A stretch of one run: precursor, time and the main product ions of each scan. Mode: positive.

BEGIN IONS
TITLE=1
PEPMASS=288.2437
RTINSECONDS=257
143.083 16
175.024 12
179.041 27
209.104 16
222.221 18
231.074 21
233.216 16
234.220 12
239.935 8
250.222 18
251.214 16
252.231 100
253.217 23
253.243 15
255.141 5
264.908 11
286.107 16
END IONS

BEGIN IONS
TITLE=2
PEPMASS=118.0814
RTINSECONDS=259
97.535 14
108.015 20
115.501 25
118.085 100
END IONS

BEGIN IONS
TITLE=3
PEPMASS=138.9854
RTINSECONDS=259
84.959 92
102.969 100
120.981 100
122.017 19
122.833 6
END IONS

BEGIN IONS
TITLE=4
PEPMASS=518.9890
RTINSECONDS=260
85.063 18
103.072 18
111.070 26
144.079 19
177.109 30
239.023 18
239.920 18
250.915 24
254.138 18
279.154 19
319.142 20
396.789 19
412.252 19
498.499 18
507.501 100
516.357 23
517.213 35
517.287 20
END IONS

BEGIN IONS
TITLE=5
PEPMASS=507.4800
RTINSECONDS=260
103.075 26
153.065 35
163.028 22
166.085 21
216.112 21
233.082 26
247.931 24
248.065 24
322.227 27
375.208 22
384.329 22
461.451 30
496.249 21
498.497 100
498.544 21
498.988 21
505.270 21
505.333 23
END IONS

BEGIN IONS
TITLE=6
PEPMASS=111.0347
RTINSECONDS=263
74.973 24
79.017 100
82.022 38
87.002 79
88.023 88
90.015 26
91.023 36
96.009 21
END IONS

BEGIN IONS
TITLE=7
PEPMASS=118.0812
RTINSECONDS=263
100.061 100
END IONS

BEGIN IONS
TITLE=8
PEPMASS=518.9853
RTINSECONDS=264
89.058 29
133.086 76
177.110 86
189.084 19
220.100 23
222.990 17
223.175 19
254.145 29
329.668 20
346.925 19
351.133 17
498.496 31
500.484 19
507.492 100
508.000 24
510.005 21
511.502 18
517.281 21
END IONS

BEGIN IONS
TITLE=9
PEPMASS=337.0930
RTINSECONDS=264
118.060 100
179.106 51
181.054 66
186.111 78
243.149 82
265.091 75
273.103 43
279.049 73
284.875 33
310.868 23
319.228 42
321.145 40
335.213 49
335.297 42
END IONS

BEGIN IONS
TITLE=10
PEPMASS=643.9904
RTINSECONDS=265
89.057 66
103.074 63
181.058 84
193.086 90
239.087 72
329.886 65
330.389 68
416.957 75
427.102 76
432.738 73
449.241 86
465.142 92
479.321 86
482.246 100
519.284 66
599.801 66
641.350 87
641.706 67
END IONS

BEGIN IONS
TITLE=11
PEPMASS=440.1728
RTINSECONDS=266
131.065 63
158.995 81
177.122 67
196.973 64
205.097 60
246.870 71
251.006 74
275.007 83
310.914 100
325.004 63
329.131 64
349.197 96
357.247 93
388.882 70
395.898 74
419.227 83
431.687 75
432.344 70
END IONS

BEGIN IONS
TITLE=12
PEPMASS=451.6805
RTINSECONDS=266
117.093 26
162.982 24
222.070 31
249.142 47
254.125 32
275.004 48
290.109 30
334.059 26
334.854 26
387.853 30
407.058 29
431.228 23
438.509 40
440.188 100
440.681 38
441.195 32
443.931 28
449.250 84
END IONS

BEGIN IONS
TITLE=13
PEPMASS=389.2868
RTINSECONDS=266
116.094 17
146.083 29
171.066 20
202.107 14
204.062 18
256.873 15
270.240 100
271.249 38
272.250 18
285.091 15
295.827 15
314.863 26
328.923 17
334.860 37
371.890 14
373.870 16
386.892 17
387.208 18
END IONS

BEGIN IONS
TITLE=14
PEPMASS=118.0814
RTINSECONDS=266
101.013 75
106.505 100
END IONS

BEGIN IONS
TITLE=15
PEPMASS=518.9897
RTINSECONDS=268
133.084 32
133.109 24
255.155 27
321.128 28
339.937 37
385.268 27
424.482 33
438.979 33
443.986 29
450.960 31
477.504 41
478.800 25
498.490 79
498.669 36
507.501 100
517.008 25
517.169 25
517.308 43
END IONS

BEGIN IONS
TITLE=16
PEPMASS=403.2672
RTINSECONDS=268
97.097 3
167.023 2
204.102 3
217.038 3
226.212 4
239.146 4
270.242 100
270.299 3
271.247 16
293.149 3
300.884 2
308.969 2
314.200 2
341.244 3
366.882 3
385.276 2
395.375 5
400.885 2
END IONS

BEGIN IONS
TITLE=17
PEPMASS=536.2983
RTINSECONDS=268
89.056 85
103.102 79
147.101 61
149.050 70
229.106 83
265.069 83
339.887 66
362.837 76
363.214 65
380.657 100
401.849 65
419.798 65
449.170 65
475.030 86
533.305 95
533.827 94
534.305 72
534.342 79
END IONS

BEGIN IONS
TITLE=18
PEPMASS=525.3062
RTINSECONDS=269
85.065 46
103.075 69
131.072 41
133.030 47
133.084 100
147.098 66
177.115 59
188.109 46
191.139 48
206.140 44
323.202 44
353.399 64
391.987 45
465.278 42
504.866 53
509.362 41
522.351 54
523.770 50
END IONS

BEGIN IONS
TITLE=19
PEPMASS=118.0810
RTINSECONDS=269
100.035 49
115.501 100
END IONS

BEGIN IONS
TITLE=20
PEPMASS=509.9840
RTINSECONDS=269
103.074 20
147.101 17
202.118 24
215.043 14
216.135 19
224.139 19
275.150 14
286.119 16
288.198 15
331.287 14
339.156 14
391.210 15
395.481 43
404.490 16
475.446 17
498.494 51
500.483 18
507.500 100
END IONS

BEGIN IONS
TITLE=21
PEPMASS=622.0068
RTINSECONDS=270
89.058 42
177.110 83
246.928 40
247.923 50
248.912 60
276.074 44
287.945 68
309.251 44
381.352 39
389.820 39
395.972 41
415.966 50
416.352 56
446.868 41
467.856 44
540.004 85
565.238 40
619.375 100
END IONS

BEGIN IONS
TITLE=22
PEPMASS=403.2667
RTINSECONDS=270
111.044 4
120.065 5
207.051 4
209.121 4
226.216 100
227.219 17
252.232 2
254.054 4
262.129 4
270.241 78
271.250 10
272.248 8
284.223 13
285.234 3
287.136 2
368.866 3
369.888 6
395.197 4
END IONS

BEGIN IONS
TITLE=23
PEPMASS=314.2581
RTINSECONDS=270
94.066 14
123.115 15
149.058 14
195.166 13
195.219 15
212.205 14
241.153 11
248.233 23
276.901 11
277.182 10
278.250 100
279.246 24
288.134 14
295.049 9
296.252 12
297.254 13
301.874 12
312.199 16
END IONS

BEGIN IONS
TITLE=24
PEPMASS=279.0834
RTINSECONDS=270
139.917 6
155.112 26
157.932 40
173.049 47
177.965 35
191.087 24
199.011 23
201.049 100
242.920 18
257.090 43
259.259 6
260.913 29
277.144 42
277.171 22
END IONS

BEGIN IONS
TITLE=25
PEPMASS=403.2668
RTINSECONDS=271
184.064 7
187.124 8
188.072 8
226.215 80
227.217 24
267.990 8
270.245 100
271.244 21
271.277 6
272.251 6
284.223 9
285.147 7
285.229 8
290.864 8
291.158 6
329.031 6
384.835 5
385.188 6
END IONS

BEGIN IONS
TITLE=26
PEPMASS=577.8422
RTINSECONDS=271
89.051 55
93.032 43
117.090 100
133.086 85
147.101 46
166.095 58
179.132 38
225.143 39
265.144 56
282.180 40
283.174 46
381.815 54
391.213 51
436.337 44
519.250 44
535.313 39
554.430 40
575.348 81
END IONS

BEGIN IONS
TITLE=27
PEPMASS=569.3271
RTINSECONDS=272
103.074 98
104.080 38
119.086 38
133.090 51
161.121 39
162.119 47
177.111 100
180.108 48
219.155 37
239.173 47
247.161 43
389.233 50
435.256 49
509.860 37
523.321 36
557.366 38
566.317 64
567.321 52
END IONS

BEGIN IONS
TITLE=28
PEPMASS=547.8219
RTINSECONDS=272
103.074 51
117.090 46
199.141 51
219.169 57
246.146 100
253.088 40
299.945 43
305.044 54
306.952 42
328.193 81
405.166 46
439.408 52
458.849 47
501.319 46
506.847 41
510.461 49
527.015 76
546.265 53
END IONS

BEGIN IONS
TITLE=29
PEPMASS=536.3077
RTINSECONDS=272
95.048 47
129.092 41
149.113 41
193.116 40
251.120 51
253.130 45
369.205 42
373.219 40
383.716 52
397.985 47
472.453 41
473.005 55
480.177 50
490.212 44
525.349 44
527.485 49
533.312 53
536.315 100
END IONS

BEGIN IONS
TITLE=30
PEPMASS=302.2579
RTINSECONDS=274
86.073 4
97.102 6
102.056 4
162.133 5
200.196 4
202.078 4
226.216 15
236.243 12
237.241 4
246.221 5
248.235 7
264.225 6
266.245 100
267.253 8
284.182 5
284.219 4
284.260 8
285.249 5
END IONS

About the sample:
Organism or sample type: Homo sapiens
MS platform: maXis
Method: C18 reverse phase, ESI positive, maXis
Clinical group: healthy
Extract: ethanol-water 1:1
Material: facial skin swab
Study: Shiseido skin samples
Accession: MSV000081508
